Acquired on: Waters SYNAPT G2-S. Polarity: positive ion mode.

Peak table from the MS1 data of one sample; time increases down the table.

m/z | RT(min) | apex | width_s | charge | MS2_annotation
337.162 | 6.57 | 9.0e3 | 17 | - |
201.164 | 6.57 | 7.5e3 | 17 | - |
503.225 | 6.57 | 7.5e3 | 13 | - |
389.119 | 6.57 | 5.7e3 | 17 | - |
219.175 | 6.57 | 4.7e3 | 17 | - |
437.177 | 6.57 | 4.6e3 | 34 | - |
277.142 | 6.57 | 4.6e3 | 37 | - |
455.170 | 6.57 | 4.0e3 | 12 | - |
277.178 | 6.57 | 4.0e3 | 25 | - |
323.183 | 6.57 | 3.9e3 | 17 | - |
353.157 | 6.57 | 3.8e3 | 17 | - |
451.158 | 6.57 | 3.7e3 | 29 | - |
549.266 | 6.57 | 3.6e3 | 20 | - |
233.117 | 6.57 | 3.4e3 | 29 | - |
395.205 | 6.57 | 3.3e3 | 20 | - |
411.235 | 6.57 | 3.0e3 | 29 | - |
377.195 | 6.57 | 2.8e3 | 17 | - |
109.102 | 6.57 | 2.7e3 | 46 | - |
302.233 | 6.65 | 1.3e5 | 16 | 1 |
135.118 | 6.65 | 7.9e3 | 16 | - |
339.178 | 6.65 | 3.8e3 | 16 | - |
344.189 | 6.65 | 3.2e3 | 29 | - |
511.251 | 6.65 | 3.1e3 | 42 | - |
263.163 | 6.65 | 2.8e3 | 41 | - |
355.137 | 6.65 | 2.7e3 | 29 | - |
451.193 | 6.71 | 1.2e4 | 20 | - |
269.193 | 6.71 | 7.2e3 | 12 | - |
439.194 | 6.71 | 7.1e3 | 34 | 1 |
203.179 | 6.71 | 2.9e3 | 20 | - |
314.233 | 6.77 | 3.9e5 | 16 | 1 |
356.243 | 6.77 | 8.0e4 | 17 | - |
459.220 | 6.77 | 6.9e4 | 16 | - |
255.159 | 6.77 | 1.3e4 | 12 | - |
207.174 | 6.77 | 6.6e3 | 16 | - |
279.158 | 6.77 | 6.2e3 | 32 | - |
189.164 | 6.77 | 5.6e3 | 16 | - |
353.194 | 6.77 | 4.8e3 | 34 | - |
437.213 | 6.77 | 4.6e3 | 16 | - |
481.204 | 6.77 | 3.5e3 | 29 | - |
151.076 | 6.77 | 3.5e3 | 12 | - |
483.219 | 6.77 | 3.3e3 | 58 | 1 |
326.232 | 6.77 | 2.9e3 | 17 | - |
289.179 | 6.77 | 2.8e3 | 34 | - |
355.263 | 6.85 | 1.3e4 | 17 | 1 |
373.274 | 6.85 | 5.6e3 | 20 | 1 |
391.136 | 6.85 | 5.4e3 | 20 | - |
235.169 | 6.85 | 3.7e3 | 37 | - |
275.163 | 6.85 | 2.6e3 | 44 | - |
358.259 | 6.91 | 1.1e6 | 13 | - |
257.157 | 6.91 | 3.4e4 | 25 | - |
316.248 | 6.91 | 2.6e4 | 12 | 1 |
485.235 | 6.91 | 2.3e4 | 17 | - |
237.149 | 6.91 | 2.0e4 | 17 | - |
321.168 | 6.91 | 1.1e4 | 13 | - |
161.133 | 6.91 | 5.7e3 | 17 | - |
251.201 | 6.91 | 3.5e3 | 20 | - |
137.133 | 6.91 | 3.4e3 | 22 | - |
183.119 | 6.91 | 3.0e3 | 32 | - |
179.143 | 6.91 | 2.9e3 | 17 | - |
309.167 | 6.91 | 2.9e3 | 22 | - |
413.266 | 6.91 | 2.8e3 | 82 | - |
386.289 | 6.91 | 2.6e3 | 17 | - |
393.151 | 6.99 | 7.3e3 | 13 | - |
261.110 | 6.99 | 5.2e3 | 20 | - |
415.194 | 6.99 | 3.5e3 | 29 | - |
209.118 | 7.05 | 1.3e5 | 17 | - |
441.209 | 7.05 | 3.8e4 | 17 | 1 |
255.211 | 7.05 | 3.7e4 | 12 | - | C19H27+
328.248 | 7.05 | 2.5e4 | 13 | 1 |
291.120 | 7.05 | 1.5e4 | 13 | - |
251.128 | 7.05 | 1.1e4 | 13 | - |
273.221 | 7.05 | 8.7e3 | 12 | - |
369.152 | 7.05 | 8.4e3 | 24 | - |
479.225 | 7.05 | 6.0e3 | 25 | - |
265.178 | 7.05 | 5.2e3 | 17 | - |
223.133 | 7.05 | 4.2e3 | 20 | - |
207.175 | 7.05 | 4.0e3 | 17 | - |
457.183 | 7.05 | 3.3e3 | 17 | - |
215.180 | 7.05 | 3.2e3 | 17 | - |
199.148 | 7.05 | 2.9e3 | 17 | - |
340.249 | 7.13 | 1.2e5 | 15 | 1 |
313.213 | 7.13 | 4.3e3 | 12 | - |
281.173 | 7.13 | 3.4e3 | 12 | - |
389.269 | 7.13 | 3.3e3 | 44 | - |
384.274 | 7.13 | 3.0e3 | 32 | - |
414.301 | 7.18 | 3.7e4 | 17 | - |
513.267 | 7.24 | 9.8e3 | 15 | - |
443.225 | 7.24 | 4.2e3 | 15 | - |
469.203 | 7.24 | 2.8e3 | 20 | - |
357.279 | 7.32 | 2.2e4 | 16 | - |
342.264 | 7.32 | 1.4e4 | 16 | 1 |
455.225 | 7.32 | 4.5e3 | 16 | - |
495.257 | 7.38 | 4.0e3 | 28 | - |
465.210 | 7.46 | 3.0e3 | 16 | - |
288.290 | 7.52 | 2.0e4 | 12 | - |
449.250 | 7.59 | 3.6e3 | 15 | 1 |
209.118 | 7.65 | 4.1e3 | 20 | - |
493.276 | 7.65 | 3.3e3 | 16 | - |
316.321 | 7.92 | 1.2e4 | 16 | - |
337.236 | 8.06 | 3.1e3 | 24 | - |
337.105 | 8.12 | 2.3e4 | 12 | - |
359.241 | 8.25 | 8.8e3 | 24 | 1 |
241.178 | 8.31 | 4.8e3 | 20 | - |
332.331 | 8.39 | 1.4e4 | 16 | - |
235.169 | 8.52 | 5.6e3 | 20 | - |
365.136 | 8.64 | 3.9e4 | 12 | 1 |
381.110 | 8.64 | 3.9e3 | 15 | - |
395.241 | 8.72 | 5.8e3 | 13 | - |
335.126 | 8.77 | 4.4e4 | 12 | - |
351.099 | 8.77 | 2.6e4 | 12 | - |
301.141 | 8.85 | 3.2e4 | 13 | 1 |
595.353 | 8.91 | 2.6e3 | 13 | - |
463.275 | 8.99 | 3.1e3 | 15 | - |
228.233 | 9.05 | 5.3e3 | 20 | - |
226.159 | 9.05 | 3.9e3 | 16 | - |
595.382 | 9.11 | 5.4e3 | 15 | - |
375.251 | 9.11 | 4.5e3 | 12 | 1 |
419.276 | 9.11 | 4.3e3 | 12 | - |
327.250 | 9.11 | 3.7e3 | 12 | - |
283.225 | 9.11 | 2.8e3 | 15 | - |
350.266 | 9.24 | 4.7e3 | 17 | - |
297.240 | 9.32 | 1.9e4 | 17 | 1 |
341.266 | 9.32 | 8.7e3 | 13 | 1 |
311.127 | 9.32 | 2.7e3 | 17 | - |
473.344 | 9.38 | 9.0e3 | 20 | - |
429.318 | 9.38 | 4.6e3 | 20 | - |
553.388 | 9.38 | 2.9e3 | 17 | - |
311.256 | 9.58 | 6.2e4 | 12 | 1 |
355.282 | 9.58 | 2.0e4 | 20 | 1 |
327.230 | 9.58 | 7.2e3 | 12 | - |
371.256 | 9.58 | 2.7e3 | 25 | - |
256.263 | 9.66 | 1.7e4 | 17 | - |
443.334 | 9.72 | 8.2e3 | 13 | - |
487.360 | 9.72 | 6.6e3 | 17 | - |
399.308 | 9.72 | 6.0e3 | 17 | - |
337.235 | 9.72 | 3.6e3 | 17 | - |
144.103 | 9.72 | 3.4e3 | 198 | 1 |
282.222 | 9.85 | 1.7e4 | 17 | 1 |
325.272 | 9.99 | 7.0e3 | 17 | - |
369.298 | 9.99 | 3.1e3 | 20 | 1 |
550.628 | 10.33 | 1.4e4 | 12 | 1 |
229.141 | 10.52 | 3.6e3 | 251 | 1 |
338.284 | 10.88 | 6.0e3 | 15 | 1 |
413.266 | 10.99 | 1.3e4 | 15 | 1 |
429.240 | 10.99 | 1.1e4 | 15 | 1 |
393.297 | 11.07 | 3.6e3 | 17 | 1 |
317.121 | 11.21 | 2.7e3 | 251 | - |
170.097 | 11.27 | 6.8e3 | 251 | - |
338.342 | 11.35 | 6.3e3 | 24 | - |
557.094 | 11.74 | 1.1e4 | 17 | 1 |
536.165 | 11.74 | 5.6e3 | 17 | - |
441.297 | 11.74 | 2.8e3 | 33 | 1 |
457.271 | 11.74 | 2.8e3 | 28 | - |
684.201 | 11.82 | 2.8e3 | 32 | 1 |
610.184 | 12.29 | 9.8e3 | 20 | 1 |
631.111 | 12.29 | 3.5e3 | 15 | 1 |
173.079 | 12.41 | 3.5e3 | 251 | - |
217.105 | 12.82 | 3.7e3 | 247 | - |
258.900 | 13.16 | 6.6e3 | 20 | - |
122.925 | 13.16 | 4.4e3 | 40 | - |
394.874 | 13.16 | 4.0e3 | 17 | - |
462.861 | 13.16 | 3.2e3 | 20 | - |
106.951 | 13.16 | 3.0e3 | 24 | - |
242.926 | 13.24 | 9.5e3 | 20 | - |
226.952 | 13.24 | 8.5e3 | 20 | - |
701.408 | 13.24 | 5.8e3 | 20 | - |
378.900 | 13.24 | 5.3e3 | 20 | - |
103.956 | 13.24 | 5.3e3 | 80 | - |
446.887 | 13.24 | 5.1e3 | 17 | - |
158.964 | 13.24 | 4.5e3 | 20 | - |
362.926 | 13.24 | 3.9e3 | 20 | - |
685.435 | 13.24 | 3.8e3 | 15 | 1 |
430.913 | 13.24 | 3.7e3 | 20 | - |
144.983 | 13.24 | 2.9e3 | 90 | - |
105.954 | 13.24 | 2.7e3 | 57 | - |
124.088 | 13.29 | 1.2e4 | 238 | 1 |
247.167 | 13.29 | 5.3e3 | 17 | - |
230.141 | 13.29 | 4.9e3 | 20 | - |
156.043 | 13.29 | 3.5e3 | 12 | - |
139.989 | 13.35 | 2.3e4 | 20 | 1 |
118.087 | 13.35 | 3.6e3 | 20 | - |
126.961 | 13.35 | 3.4e3 | 12 | - |
100.958 | 13.43 | 1.3e4 | 20 | - |
115.965 | 13.43 | 7.9e3 | 16 | 1 |
124.965 | 13.43 | 7.8e3 | 16 | - |
133.930 | 13.43 | 3.7e3 | 13 | - |
113.964 | 13.70 | 1.6e4 | 36 | - |
141.959 | 13.70 | 5.6e3 | 36 | - |
137.988 | 13.76 | 1.6e4 | 36 | 1 |
126.972 | 13.76 | 4.2e3 | 39 | 1 |
112.956 | 13.76 | 3.2e3 | 51 | - |
117.935 | 13.76 | 3.2e3 | 44 | - |
142.967 | 13.76 | 3.0e3 | 39 | 1 |
208.944 | 13.76 | 2.9e3 | 47 | - |
218.928 | 13.82 | 3.8e3 | 63 | 1 |
190.934 | 13.90 | 6.9e3 | 55 | - |
130.967 | 13.90 | 3.0e3 | 44 | - |
158.962 | 13.90 | 2.7e3 | 55 | - |
